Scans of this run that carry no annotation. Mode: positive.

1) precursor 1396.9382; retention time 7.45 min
mz_values = np.array([158.082,209.133,213.164,227.144,227.180,319.243,337.253,412.285,430.296,448.306,466.316,931.619])
intensity_values = np.array([3.1,4.1,3.0,4.5,2.4,12.8,33.8,100.0,50.8,24.0,29.1,2.1])

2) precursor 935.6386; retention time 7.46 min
mz_values = np.array([158.081,209.133,210.136,214.167,228.147,319.243,320.246,321.250,337.253,338.256,339.260,340.263,412.286,413.289,414.292,415.295,416.298,430.296,431.299,432.302,433.305,434.309,449.310,450.313,451.316,467.319,468.323,469.324])
intensity_values = np.array([7.2,5.1,6.4,4.7,5.2,8.3,20.1,13.5,22.2,40.9,33.9,14.4,38.1,91.6,100.0,51.9,15.4,15.6,35.7,42.9,26.1,8.4,10.7,13.4,7.9,7.4,9.5,6.8])

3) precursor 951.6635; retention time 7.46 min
mz_values = np.array([158.081,209.133,210.136,227.143,228.146,319.242,320.245,321.249,337.253,338.256,339.259,340.262,412.285,413.288,414.291,415.294,430.296,431.299,432.302,433.305,448.306,449.309,450.312,451.315,466.316,467.319,468.322,469.325])
intensity_values = np.array([4.9,4.5,3.0,4.6,3.8,8.7,12.8,6.4,23.8,36.3,22.1,6.1,54.7,100.0,81.5,29.9,27.5,53.0,45.9,19.3,11.5,23.7,24.4,10.4,18.6,38.8,40.3,18.2])

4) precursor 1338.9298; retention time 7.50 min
mz_values = np.array([158.081,199.148,209.132,213.163,227.142,227.178,319.242,337.252,354.278,372.290,390.298,408.311,412.285,430.296,448.306,466.316,522.236,523.239,524.232,873.621])
intensity_values = np.array([4.0,2.8,4.8,2.8,4.1,2.9,15.2,41.7,15.9,8.7,2.4,6.6,100.0,54.2,26.6,37.5,3.2,2.7,8.2,2.5])

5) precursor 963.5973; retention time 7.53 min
mz_values = np.array([126.022,147.118,158.082,159.118,185.134,199.148,208.063,209.133,213.164,227.144,227.180,241.195,319.242,337.253,412.285,413.289,430.296,430.363,448.306,462.267,466.315,480.276,498.286])
intensity_values = np.array([4.5,2.2,3.3,3.5,2.3,3.4,3.6,6.3,5.4,4.7,3.8,2.5,21.2,50.2,100.0,3.8,42.5,2.1,11.6,47.0,11.3,15.7,7.5])

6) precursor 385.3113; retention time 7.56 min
mz_values = np.array([79.054,81.070,83.085,93.070,95.086,105.070,107.086,109.101,111.081,119.086,121.101,133.101,135.117,145.101,147.117,157.101,159.117,161.133,171.117,173.133,187.149,199.149,201.164,213.165,215.180,227.180,253.196,385.313])
intensity_values = np.array([32.1,70.6,34.0,57.4,100.0,47.6,69.7,54.1,31.8,47.4,54.2,59.9,64.2,83.5,61.4,31.8,83.6,53.7,32.7,40.2,43.7,38.9,33.2,55.1,39.1,39.3,43.1,51.7])

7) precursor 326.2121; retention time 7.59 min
mz_values = np.array([69.070,70.065,81.070,86.096,91.054,103.054,105.070,107.049,120.044,132.102,178.159,185.071,195.056,212.144,213.066,254.117,280.145,326.211])
intensity_values = np.array([3.2,2.6,2.4,11.8,2.0,4.0,2.8,2.3,20.8,3.4,4.5,100.0,2.3,60.5,95.1,4.6,16.8,43.4])

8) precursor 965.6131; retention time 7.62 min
mz_values = np.array([158.081,199.148,209.133,213.164,227.143,227.180,241.195,319.242,337.253,339.268,412.285,430.296,448.306,464.283,466.316])
intensity_values = np.array([4.1,2.2,5.4,3.6,5.1,2.6,2.0,15.5,37.4,2.1,100.0,46.7,15.4,25.2,11.0])

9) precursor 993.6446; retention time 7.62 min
mz_values = np.array([104.070,186.112,209.132,213.164,227.143,227.180,319.242,337.253,440.316,458.327,476.337,494.348])
intensity_values = np.array([8.0,6.6,3.6,2.9,2.9,2.8,9.1,24.5,100.0,34.6,34.4,51.5])

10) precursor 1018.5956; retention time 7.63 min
mz_values = np.array([126.022,148.004,161.133,175.148,201.164,208.064,215.180,321.258,339.268,340.270,395.257,464.283,465.286,466.284,467.286,482.293,483.295,484.249,486.264,487.268,502.240,503.232,504.275,520.269,522.286,523.287,965.504,966.511])
intensity_values = np.array([9.1,21.6,3.4,4.0,5.4,5.6,4.3,3.6,10.4,6.0,7.7,100.0,58.8,17.3,8.4,7.6,5.2,19.3,36.7,8.1,27.7,6.7,14.5,45.1,25.5,5.1,7.1,5.8])

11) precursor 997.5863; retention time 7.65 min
mz_values = np.array([126.022,161.133,175.148,201.164,208.064,215.180,288.128,319.242,321.258,337.253,339.269,462.267,464.283,480.278,482.293,498.287])
intensity_values = np.array([11.3,2.2,2.5,4.9,7.7,4.0,2.0,3.7,3.3,12.5,7.9,68.6,100.0,19.8,6.2,2.6])

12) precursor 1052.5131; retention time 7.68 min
mz_values = np.array([290.015,353.249,381.318,382.322,389.270,399.326,400.333,463.146,502.172,503.176,516.193,517.197,518.202,519.206,520.202,535.207,536.211,537.216,868.477,869.474,981.479,999.488,1017.500,1035.505])
intensity_values = np.array([2.2,6.2,2.4,2.9,3.5,3.0,2.2,2.2,9.5,8.1,2.5,37.6,100.0,4.6,2.3,35.7,43.7,3.5,2.0,4.7,16.5,8.3,7.7,4.6])

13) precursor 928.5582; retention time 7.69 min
mz_values = np.array([148.003,149.006,361.250,362.253,486.265,487.268,504.275,505.278,522.286,523.289])
intensity_values = np.array([58.3,2.8,3.9,3.5,89.9,100.0,41.0,48.5,62.8,72.9])

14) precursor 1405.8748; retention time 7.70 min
mz_values = np.array([126.022,175.149,201.164,208.064,215.180,321.258,339.269,340.271,464.283,465.286,466.285,482.293,483.296,500.302])
intensity_values = np.array([5.9,2.7,4.2,4.4,2.7,2.8,8.5,3.4,100.0,50.8,2.0,14.0,7.2,2.4])

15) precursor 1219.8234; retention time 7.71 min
mz_values = np.array([209.132,225.163,227.143,235.149,245.154,246.157,253.159,254.162,271.170,272.173,285.185,297.186,311.203,317.227,318.231,335.237,336.240,353.247,353.299,354.251,371.258,372.262,389.269,390.273,796.534,813.556,814.547])
intensity_values = np.array([2.2,2.3,3.6,4.5,9.8,2.1,7.9,2.6,16.5,6.6,3.4,3.4,2.6,12.1,6.8,36.2,18.3,100.0,2.3,50.0,43.2,20.0,49.7,26.3,2.8,2.1,5.5])

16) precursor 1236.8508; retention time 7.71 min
mz_values = np.array([235.148,245.154,253.159,271.170,285.187,297.186,317.227,335.237,353.247,371.259,389.270,407.281,424.307,795.542,813.550])
intensity_values = np.array([2.2,4.6,4.8,12.3,2.1,2.5,7.6,30.2,100.0,43.6,61.2,10.1,38.8,2.4,7.0])

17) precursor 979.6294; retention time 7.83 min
mz_values = np.array([172.097,199.148,209.133,213.164,227.143,227.180,319.242,337.253,339.268,426.301,444.311,462.321,464.282,480.331,482.292])
intensity_values = np.array([4.4,2.2,5.3,4.1,4.5,2.8,14.6,41.6,3.5,100.0,41.7,26.0,29.5,11.1,2.7])

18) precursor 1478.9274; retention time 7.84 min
mz_values = np.array([126.022,172.097,209.133,213.164,227.143,227.180,319.243,321.258,337.253,339.268,426.301,444.312,462.321,464.283,480.332,482.293,500.304,979.626])
intensity_values = np.array([2.9,3.1,3.9,2.7,3.2,2.5,12.6,2.4,34.7,7.2,100.0,45.8,44.6,77.6,40.0,11.4,14.1,4.5])

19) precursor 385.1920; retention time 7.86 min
mz_values = np.array([69.070,73.028,73.065,172.076,226.123,270.115,270.186,271.123,271.190,283.125,385.192])
intensity_values = np.array([2.3,1.2,1.4,1.1,1.2,18.6,1.2,52.3,3.3,1.3,100.0])

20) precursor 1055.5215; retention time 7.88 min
mz_values = np.array([516.176,517.196,518.194,519.204,520.205,536.211,537.211,538.215,556.226,983.482,1001.491,1019.502,1037.513,1055.524])
intensity_values = np.array([2.0,3.3,28.9,10.4,100.0,3.6,2.9,18.7,5.1,8.9,4.3,5.9,6.1,5.9])

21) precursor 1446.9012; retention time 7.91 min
mz_values = np.array([126.022,215.179,321.258,339.268,464.283,482.293,500.303,999.600])
intensity_values = np.array([3.9,2.0,3.3,8.6,100.0,17.1,17.7,2.4])

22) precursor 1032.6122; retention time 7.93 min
mz_values = np.array([126.021,208.064,215.179,321.258,339.268,464.283,482.293,500.304])
intensity_values = np.array([5.3,2.4,2.6,4.5,11.2,100.0,13.3,11.3])

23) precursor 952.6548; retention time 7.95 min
mz_values = np.array([126.022,208.064,215.179,321.258,339.268,429.301,447.312,464.283,482.293,500.304])
intensity_values = np.array([5.5,2.7,2.8,3.7,10.8,2.1,2.2,100.0,11.7,7.8])

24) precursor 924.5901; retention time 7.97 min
mz_values = np.array([126.022,157.101,211.148,215.180,225.164,321.258,335.237,339.268,353.247,371.259,389.270,407.280,429.301,447.310,464.283,482.293,500.303])
intensity_values = np.array([5.4,3.4,2.3,3.1,2.3,3.6,4.8,9.5,59.7,90.2,4.5,2.8,4.8,4.6,100.0,8.9,6.7])

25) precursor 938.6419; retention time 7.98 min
mz_values = np.array([126.021,208.063,229.159,321.257,339.268,429.301,447.310,464.283,482.293,483.327,500.303])
intensity_values = np.array([5.2,2.3,2.5,4.0,11.4,7.8,5.6,100.0,12.0,2.1,8.0])

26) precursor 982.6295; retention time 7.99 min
mz_values = np.array([126.022,208.064,215.180,321.258,337.253,339.268,429.301,447.311,464.283,482.293,500.302])
intensity_values = np.array([5.4,2.3,3.3,4.4,3.6,11.9,13.0,10.5,100.0,11.6,8.5])

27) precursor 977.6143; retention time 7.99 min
mz_values = np.array([120.081,126.022,161.132,166.086,175.148,208.065,259.206,272.166,274.181,277.217,302.176,314.212,320.186,321.258,335.237,339.268,342.207,344.221,360.217,396.290,424.286,442.295,460.248,460.309,464.283,478.261,482.292,500.298])
intensity_values = np.array([93.7,5.6,2.6,100.0,3.4,4.0,5.5,5.1,12.4,11.3,5.2,21.7,47.5,3.3,6.2,6.4,8.1,2.7,45.3,23.6,17.5,45.1,4.3,3.1,63.6,14.2,6.2,20.5])

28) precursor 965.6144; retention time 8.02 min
mz_values = np.array([126.021,158.080,161.132,209.132,211.148,213.164,215.180,227.143,227.179,255.211,308.182,309.258,319.242,337.252,339.269,382.203,412.286,413.225,430.296,430.364,448.306,464.207,464.283,466.314,482.293,486.257,500.302,522.279])
intensity_values = np.array([5.2,5.2,2.9,5.3,3.7,3.8,4.8,3.7,3.8,4.2,2.5,5.9,14.1,37.1,11.4,3.2,90.6,4.1,83.8,2.9,26.0,4.1,100.0,76.1,12.8,2.8,8.7,3.1])

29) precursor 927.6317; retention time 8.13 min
mz_values = np.array([124.038,138.107,150.918,154.095,165.015,180.069,209.133,211.152,213.166,227.144,227.181,227.852,239.144,254.879,300.205,309.261,319.245,337.256,355.268,426.305,430.302,444.317,448.306,462.325,480.336,502.321,575.197,610.069])
intensity_values = np.array([2.9,2.9,3.0,3.5,3.3,3.3,6.9,3.6,5.2,7.0,4.0,3.7,3.2,3.5,3.6,19.5,17.1,48.0,11.6,100.0,6.9,41.1,35.4,9.3,9.9,9.4,3.6,4.1])

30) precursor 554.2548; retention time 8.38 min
mz_values = np.array([72.081,84.081,86.096,120.081,126.022,137.023,166.086,246.080,267.207,293.202,337.255,368.143,370.159,378.165,380.181,396.175,398.192,408.175,411.163,414.184,422.157,424.169,426.186,442.181,444.196,462.205,462.270,554.257])
intensity_values = np.array([7.7,4.6,3.0,2.8,2.6,2.2,2.0,6.8,2.5,2.3,3.0,4.2,3.7,2.8,3.8,3.7,2.4,4.8,2.7,2.1,2.1,6.3,45.6,14.5,100.0,4.0,3.1,7.8])

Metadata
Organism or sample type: Burkholderia
Mass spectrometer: Orbitrap ID-X
Sample: extract: butanol; method: Orbitrap ID-X LC-MS/MS; medium: 2S4G
Dataset: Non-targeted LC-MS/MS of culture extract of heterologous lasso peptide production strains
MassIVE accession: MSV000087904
